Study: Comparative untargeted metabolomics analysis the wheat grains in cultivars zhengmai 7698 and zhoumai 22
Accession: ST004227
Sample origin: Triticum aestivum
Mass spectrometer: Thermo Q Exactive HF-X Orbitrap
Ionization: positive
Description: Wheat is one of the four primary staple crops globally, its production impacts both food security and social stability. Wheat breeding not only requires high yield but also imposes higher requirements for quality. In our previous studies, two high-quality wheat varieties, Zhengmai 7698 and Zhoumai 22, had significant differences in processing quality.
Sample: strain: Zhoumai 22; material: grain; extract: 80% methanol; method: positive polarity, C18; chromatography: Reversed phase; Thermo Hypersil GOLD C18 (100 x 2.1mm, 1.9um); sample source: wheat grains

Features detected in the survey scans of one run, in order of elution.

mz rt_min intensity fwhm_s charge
780.478 11.57 6.6e6 18 -
355.252 11.57 6.5e6 20 -
454.320 11.57 5.5e6 6 -
542.821 11.57 5.0e6 13 -
758.599 11.57 4.3e6 5 -
908.428 11.57 4.0e6 18 -
615.580 11.58 2.9e7 18 1
552.252 11.58 1.5e7 6 1
321.315 11.58 1.4e7 5 1
842.522 11.58 1.2e7 17 1
777.543 11.58 1.1e7 11 2
116.994 11.58 6.4e6 9 -
204.661 11.58 4.3e6 5 -
426.287 11.58 3.9e6 6 -
675.676 11.58 3.7e6 4 -
149.018 11.59 2.9e7 18 -
116.989 11.59 2.4e7 4 -
116.991 11.59 2.1e7 11 -
376.298 11.59 1.8e7 6 1
351.221 11.59 1.7e7 17 1
149.003 11.59 1.3e7 4 -
148.997 11.59 8.0e6 5 -
567.429 11.59 8.0e6 5 2
412.863 11.59 6.1e6 14 -
408.315 11.59 6.0e6 6 -
116.975 11.59 5.9e6 18 -
778.543 11.60 5.3e6 10 -
427.357 11.61 4.5e6 6 -
397.754 11.61 3.8e6 18 -
478.329 11.62 2.0e7 16 1
455.347 11.62 9.4e6 18 -
543.336 11.62 3.9e6 5 -
779.473 11.63 2.2e7 20 -
432.718 11.63 8.3e6 18 -
449.339 11.63 7.4e6 6 1
327.220 11.63 5.8e6 17 -
359.247 11.63 5.3e6 21 -
496.694 11.63 4.3e6 11 2
149.004 11.64 2.6e7 5 -
116.981 11.64 1.7e7 3 -
319.195 11.64 1.3e7 15 1
485.360 11.64 1.2e7 9 1
346.272 11.64 1.1e7 15 1
203.059 11.64 4.7e6 17 -
257.010 11.64 4.3e6 20 -
230.967 11.65 2.2e7 22 1
473.691 11.65 2.2e7 16 2
153.044 11.65 1.6e7 23 -
167.059 11.65 1.4e7 26 -
528.720 11.65 1.3e7 16 2
593.699 11.65 6.9e6 16 -
248.977 11.65 6.7e6 23 -
104.010 11.65 5.2e6 17 -
263.994 11.65 4.7e6 22 -
538.670 11.66 8.6e6 16 -
149.045 11.66 8.5e6 9 -
131.002 11.66 7.8e6 21 -
117.009 11.66 6.7e6 12 -
455.848 11.66 5.6e6 18 2
235.086 11.66 4.1e6 18 -
734.749 11.66 3.8e6 16 -
247.947 11.67 2.5e7 18 -
657.485 11.67 7.0e6 13 -
280.975 11.67 5.9e6 19 -
116.977 11.67 5.3e6 17 -
226.999 11.67 4.5e6 22 -
492.844 11.67 4.3e6 14 -
329.242 11.67 4.1e6 15 -
603.649 11.68 5.5e6 12 -
538.886 11.68 4.7e6 15 -
221.646 11.68 4.0e6 20 -
594.200 11.68 3.7e6 11 -
116.981 11.69 1.9e7 4 -
148.999 11.69 1.6e7 5 -
116.978 11.69 1.2e7 7 -
604.791 11.69 8.4e6 16 -
636.818 11.69 7.4e6 15 -
148.994 11.69 4.8e6 12 -
148.991 11.69 4.7e6 6 -
909.693 11.70 2.8e7 13 1
738.549 11.70 2.1e7 10 1
149.026 11.70 1.0e7 9 -
116.996 11.70 8.1e6 5 -
608.501 11.70 6.2e6 9 -
232.964 11.70 6.2e6 20 -
441.881 11.70 5.7e6 12 -
217.075 11.70 5.4e6 18 -
554.515 11.70 4.7e6 10 -
218.911 11.70 3.9e6 15 -
262.993 11.71 2.9e7 23 -
419.737 11.71 1.2e7 10 2
152.008 11.71 7.6e6 9 -
800.520 11.71 6.7e6 10 1
380.895 11.71 6.3e6 16 -
148.995 11.71 5.2e6 5 -
385.907 11.71 5.0e6 8 -
539.171 11.71 4.5e6 13 -
474.834 11.72 2.8e7 16 -
250.937 11.72 2.3e7 19 -
204.970 11.72 6.3e6 17 -
